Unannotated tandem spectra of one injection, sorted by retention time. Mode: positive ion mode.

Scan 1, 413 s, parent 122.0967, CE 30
<Mz>122.0606 122.0968</Mz>
<abundance>4.4 100.0</abundance>

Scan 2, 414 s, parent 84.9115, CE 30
<Mz>84.9115</Mz>
<abundance>100.0</abundance>

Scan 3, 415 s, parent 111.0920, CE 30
<Mz>70.0653 111.0919</Mz>
<abundance>21.6 100.0</abundance>

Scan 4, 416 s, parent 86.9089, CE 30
<Mz>70.0653 86.9089</Mz>
<abundance>6.0 100.0</abundance>

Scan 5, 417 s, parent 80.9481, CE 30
<Mz>80.9481 81.0172 81.0531 81.0701</Mz>
<abundance>100.0 21.5 18.6 22.4</abundance>

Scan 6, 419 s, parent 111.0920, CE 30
<Mz>70.0654 111.0920</Mz>
<abundance>21.8 100.0</abundance>

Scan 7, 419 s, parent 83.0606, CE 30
<Mz>56.0498 83.0606</Mz>
<abundance>1.1 100.0</abundance>

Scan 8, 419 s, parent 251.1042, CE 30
<Mz>59.0498 170.9965 251.1034</Mz>
<abundance>100.0 55.3 95.4</abundance>

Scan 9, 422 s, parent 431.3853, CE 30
<Mz>72.3850 81.0700 84.4108 86.3281 96.7086 128.5648 133.6850 393.7033</Mz>
<abundance>69.9 100.0 60.0 58.5 63.4 64.1 63.7 65.5</abundance>

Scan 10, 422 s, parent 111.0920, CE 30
<Mz>70.0653 111.0919</Mz>
<abundance>21.7 100.0</abundance>

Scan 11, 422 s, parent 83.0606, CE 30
<Mz>56.0499 83.0606</Mz>
<abundance>2.2 100.0</abundance>

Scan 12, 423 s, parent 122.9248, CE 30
<Mz>53.6776 56.5785</Mz>
<abundance>97.3 100.0</abundance>

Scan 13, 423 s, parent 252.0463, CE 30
<Mz>57.0059 68.9830 100.0700</Mz>
<abundance>77.7 76.0 100.0</abundance>

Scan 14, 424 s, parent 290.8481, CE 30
<Mz>122.9249 206.8865</Mz>
<abundance>100.0 8.0</abundance>

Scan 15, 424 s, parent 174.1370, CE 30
<Mz>127.1252 128.1314 137.0870 174.1393</Mz>
<abundance>17.4 100.0 3.0 9.3</abundance>

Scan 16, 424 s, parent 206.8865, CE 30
<Mz>122.9249</Mz>
<abundance>100.0</abundance>

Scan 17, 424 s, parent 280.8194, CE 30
<Mz>112.8960 122.9248 196.9460</Mz>
<abundance>100.0 7.8 8.3</abundance>

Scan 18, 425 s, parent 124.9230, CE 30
<Mz>107.0610 116.0728</Mz>
<abundance>100.0 98.9</abundance>

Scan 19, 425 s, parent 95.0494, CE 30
<Mz>80.4163 95.0495</Mz>
<abundance>9.1 100.0</abundance>

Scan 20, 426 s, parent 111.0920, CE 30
<Mz>70.0654 111.0920</Mz>
<abundance>22.8 100.0</abundance>

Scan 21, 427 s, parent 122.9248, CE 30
<Mz>68.0128</Mz>
<abundance>100.0</abundance>

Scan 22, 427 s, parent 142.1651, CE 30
<Mz>68.9678 86.0966 96.0526 142.1644</Mz>
<abundance>22.4 49.2 100.0 99.7</abundance>

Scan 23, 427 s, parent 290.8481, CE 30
<Mz>122.9249 206.8867</Mz>
<abundance>100.0 8.2</abundance>

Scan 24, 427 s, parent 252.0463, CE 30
<Mz>56.0906 71.2240 119.3047 182.8972</Mz>
<abundance>100.0 89.6 93.5 89.3</abundance>

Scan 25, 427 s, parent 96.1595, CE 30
<Mz>53.9879 68.0496 80.0493 81.0575</Mz>
<abundance>11.6 15.2 15.5 100.0</abundance>

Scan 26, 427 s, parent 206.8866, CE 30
<Mz>122.9248 199.5708</Mz>
<abundance>100.0 3.8</abundance>

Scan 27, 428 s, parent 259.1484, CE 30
<Mz>53.8244 62.6232 64.6468 131.3751 152.0829 195.3858 211.6759</Mz>
<abundance>80.2 85.8 72.0 100.0 93.9 85.2 81.9</abundance>

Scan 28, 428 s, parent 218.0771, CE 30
<Mz>71.9411 95.0491 145.0014 162.0274 218.0771</Mz>
<abundance>2.8 3.5 4.8 5.0 100.0</abundance>

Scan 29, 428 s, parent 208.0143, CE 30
<Mz>88.0998 123.9270 149.0605 208.0141</Mz>
<abundance>8.9 10.0 39.3 100.0</abundance>

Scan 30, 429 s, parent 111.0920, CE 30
<Mz>70.0654 111.0920</Mz>
<abundance>21.4 100.0</abundance>

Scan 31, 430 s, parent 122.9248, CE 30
<Mz>97.0202</Mz>
<abundance>100.0</abundance>

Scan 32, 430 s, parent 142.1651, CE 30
<Mz>96.1594</Mz>
<abundance>100.0</abundance>

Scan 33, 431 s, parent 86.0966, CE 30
<Mz>58.0655 86.0966</Mz>
<abundance>17.3 100.0</abundance>

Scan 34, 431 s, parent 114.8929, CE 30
<Mz>55.0546 58.0654 72.0810 98.0966 114.8934</Mz>
<abundance>16.1 2.8 100.0 10.6 10.4</abundance>

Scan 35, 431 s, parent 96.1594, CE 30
<Mz>79.0545 81.0573</Mz>
<abundance>25.2 100.0</abundance>

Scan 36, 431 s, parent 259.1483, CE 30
<Mz>88.0105 106.1166 122.9249 182.0816</Mz>
<abundance>55.9 45.2 100.0 52.9</abundance>

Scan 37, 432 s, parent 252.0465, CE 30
<Mz>142.9006 150.0879 151.0233</Mz>
<abundance>91.6 100.0 91.2</abundance>

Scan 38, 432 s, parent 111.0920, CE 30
<Mz>70.0654 111.0920</Mz>
<abundance>21.7 100.0</abundance>

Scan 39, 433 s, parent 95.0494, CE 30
<Mz>75.0241 95.0495</Mz>
<abundance>6.8 100.0</abundance>

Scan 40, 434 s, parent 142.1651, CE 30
<Mz>52.5278 86.0966 96.0527 96.1594</Mz>
<abundance>5.7 29.2 34.6 100.0</abundance>

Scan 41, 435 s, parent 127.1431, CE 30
<Mz>66.1156 68.1297 127.1431</Mz>
<abundance>6.8 18.4 100.0</abundance>

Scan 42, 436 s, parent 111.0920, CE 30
<Mz>70.0653 111.0920</Mz>
<abundance>21.8 100.0</abundance>

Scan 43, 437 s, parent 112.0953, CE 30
<Mz>57.0479 70.0656 71.0687 112.0955</Mz>
<abundance>2.2 4.8 12.2 100.0</abundance>

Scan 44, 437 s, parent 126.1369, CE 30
<Mz>65.1093 66.1157 67.1235 68.1297 84.9600 126.1369</Mz>
<abundance>5.8 5.1 18.6 8.6 0.8 100.0</abundance>

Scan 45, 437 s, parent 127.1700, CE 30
<Mz>66.1156 68.1297</Mz>
<abundance>34.4 100.0</abundance>

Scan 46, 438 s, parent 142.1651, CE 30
<Mz>78.1268 86.0968 96.0528 96.1595</Mz>
<abundance>2.7 6.2 5.3 100.0</abundance>

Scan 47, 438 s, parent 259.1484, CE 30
<Mz>50.7459 53.8963 62.5195 84.8606 91.6714 94.4102 175.6695 201.8716</Mz>
<abundance>67.5 74.0 69.8 83.7 71.8 77.7 83.7 100.0</abundance>

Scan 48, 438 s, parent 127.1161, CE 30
<Mz>127.1208 127.1431 127.1663 127.1708</Mz>
<abundance>0.7 100.0 0.7 0.7</abundance>

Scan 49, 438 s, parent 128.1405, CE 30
<Mz>66.1156 67.1190 68.1297 69.1330</Mz>
<abundance>26.8 37.2 77.5 100.0</abundance>

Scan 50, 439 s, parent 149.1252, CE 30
<Mz>75.9019 86.0636 122.1394 125.9981 149.1250</Mz>
<abundance>3.7 4.0 6.1 5.1 100.0</abundance>

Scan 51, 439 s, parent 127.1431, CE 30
<Mz>66.1156 68.1297 127.1431</Mz>
<abundance>6.7 17.5 100.0</abundance>

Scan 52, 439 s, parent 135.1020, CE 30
<Mz>85.0351</Mz>
<abundance>100.0</abundance>

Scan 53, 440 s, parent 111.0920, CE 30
<Mz>70.0653 111.0920</Mz>
<abundance>21.2 100.0</abundance>

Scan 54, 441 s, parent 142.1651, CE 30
<Mz>78.1267 86.0965 96.1594 142.1663</Mz>
<abundance>2.2 4.2 100.0 2.1</abundance>

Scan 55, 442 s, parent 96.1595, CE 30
<Mz>62.0890 79.0544 81.0573</Mz>
<abundance>32.4 33.6 100.0</abundance>

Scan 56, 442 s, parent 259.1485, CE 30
<Mz>50.2905 54.2336 69.5992 88.2569 109.8584 138.5014 160.8167 254.8162</Mz>
<abundance>67.3 80.9 78.0 100.0 83.1 71.9 76.4 91.6</abundance>

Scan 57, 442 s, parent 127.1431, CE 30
<Mz>66.1156 68.1297 127.1431</Mz>
<abundance>6.2 17.4 100.0</abundance>

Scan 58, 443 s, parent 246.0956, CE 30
<Mz>228.0849 246.0957</Mz>
<abundance>4.4 100.0</abundance>

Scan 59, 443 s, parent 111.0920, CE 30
<Mz>70.0654 111.0920</Mz>
<abundance>22.4 100.0</abundance>

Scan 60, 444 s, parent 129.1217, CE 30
<Mz>100.0952 112.0952 129.1217</Mz>
<abundance>4.8 100.0 32.8</abundance>

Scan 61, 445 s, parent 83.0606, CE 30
<Mz>56.0499 83.0606</Mz>
<abundance>2.6 100.0</abundance>

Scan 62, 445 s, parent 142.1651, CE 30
<Mz>86.0966 95.0496 96.0526 113.9641</Mz>
<abundance>43.6 28.2 100.0 45.7</abundance>

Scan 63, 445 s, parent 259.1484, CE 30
<Mz>59.5899 65.2657 77.1268 92.2415 107.3785</Mz>
<abundance>84.9 85.0 100.0 86.6 90.8</abundance>

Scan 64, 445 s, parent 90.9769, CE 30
<Mz>53.3608 67.6265 69.7892</Mz>
<abundance>100.0 94.5 91.8</abundance>

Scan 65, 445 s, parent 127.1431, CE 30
<Mz>51.0336 66.1155 68.1297 127.1431</Mz>
<abundance>0.6 6.8 18.7 100.0</abundance>

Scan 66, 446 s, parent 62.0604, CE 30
<Mz>55.4326 62.0604</Mz>
<abundance>10.9 100.0</abundance>

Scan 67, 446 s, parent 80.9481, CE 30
<Mz>53.4245 58.0872 72.1883 80.9479</Mz>
<abundance>18.0 18.2 18.5 100.0</abundance>

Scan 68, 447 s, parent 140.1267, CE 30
<Mz>63.9455 98.0797 112.0952 135.9812 140.1272</Mz>
<abundance>4.6 7.5 5.0 4.3 100.0</abundance>

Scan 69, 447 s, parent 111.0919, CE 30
<Mz>70.0653 111.0920</Mz>
<abundance>21.1 100.0</abundance>

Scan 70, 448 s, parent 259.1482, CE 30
<Mz>90.1460 101.4804 102.6640 118.2122 202.5256</Mz>
<abundance>75.8 72.1 74.6 76.8 100.0</abundance>

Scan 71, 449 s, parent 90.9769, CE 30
<Mz>56.8221 63.1717 67.3292 83.7025</Mz>
<abundance>95.7 81.0 100.0 91.8</abundance>

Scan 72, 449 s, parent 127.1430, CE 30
<Mz>65.9552 101.8896 112.8744 127.1431</Mz>
<abundance>1.8 1.7 1.9 100.0</abundance>

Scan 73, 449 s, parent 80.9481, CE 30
<Mz>57.3377 65.9938 80.9482</Mz>
<abundance>16.6 23.1 100.0</abundance>

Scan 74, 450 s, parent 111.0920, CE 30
<Mz>70.0654 111.0920</Mz>
<abundance>20.8 100.0</abundance>

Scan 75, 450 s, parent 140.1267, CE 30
<Mz>97.0767 99.1002 112.0956 140.1270</Mz>
<abundance>4.3 6.6 5.1 100.0</abundance>

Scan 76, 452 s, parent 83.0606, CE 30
<Mz>56.0499 83.0606</Mz>
<abundance>0.9 100.0</abundance>

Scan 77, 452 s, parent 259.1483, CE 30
<Mz>65.8188 69.7065 80.9480 105.2751 113.6911 202.5201 216.8145 222.9682 244.5422 254.4346</Mz>
<abundance>3.8 4.5 100.0 4.3 4.5 4.6 4.1 5.0 6.0 4.6</abundance>

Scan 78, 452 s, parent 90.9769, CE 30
<Mz>51.1683 61.9093 62.8843</Mz>
<abundance>100.0 83.6 83.2</abundance>

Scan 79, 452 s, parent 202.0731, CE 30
<Mz>138.9471 141.9995 194.9844 202.0729</Mz>
<abundance>0.9 1.6 0.9 100.0</abundance>

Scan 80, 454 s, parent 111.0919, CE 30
<Mz>70.0653 111.0920</Mz>
<abundance>22.1 100.0</abundance>

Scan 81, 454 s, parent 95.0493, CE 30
<Mz>67.0544 95.0495</Mz>
<abundance>10.4 100.0</abundance>

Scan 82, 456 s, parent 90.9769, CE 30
<Mz>65.7674 66.9679 73.7046 84.2954</Mz>
<abundance>77.1 82.0 100.0 89.0</abundance>

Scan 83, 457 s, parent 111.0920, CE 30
<Mz>70.0654 111.0920</Mz>
<abundance>22.0 100.0</abundance>

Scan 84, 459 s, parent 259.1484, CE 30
<Mz>57.1271 66.7566 87.3403 147.9614 149.3555 156.6866 173.2511</Mz>
<abundance>87.4 91.7 88.4 100.0 95.6 88.2 93.1</abundance>

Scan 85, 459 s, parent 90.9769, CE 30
<Mz>52.0373 83.5857</Mz>
<abundance>100.0 93.5</abundance>

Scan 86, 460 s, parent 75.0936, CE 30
<Mz>75.1000</Mz>
<abundance>100.0</abundance>

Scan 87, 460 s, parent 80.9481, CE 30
<Mz>57.7690 67.8760 80.9482</Mz>
<abundance>41.5 46.7 100.0</abundance>

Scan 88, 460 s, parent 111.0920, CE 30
<Mz>70.0654 111.0920</Mz>
<abundance>21.9 100.0</abundance>

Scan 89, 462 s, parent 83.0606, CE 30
<Mz>56.0499 83.0606</Mz>
<abundance>2.8 100.0</abundance>

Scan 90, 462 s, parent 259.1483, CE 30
<Mz>51.3024 57.5902 60.0330 118.9708 168.8741 222.5795 233.5110</Mz>
<abundance>77.9 75.0 75.5 78.2 78.4 82.1 100.0</abundance>

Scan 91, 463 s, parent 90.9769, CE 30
<Mz>58.5494</Mz>
<abundance>100.0</abundance>

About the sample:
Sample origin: Homo sapiens
Instrument: Thermo Q Exactive Plus Orbitrap
Method: HILIC, positive mode
Material: jejunum lumen supernatant
Time: time point 19
Run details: factor: Time point 19
Project: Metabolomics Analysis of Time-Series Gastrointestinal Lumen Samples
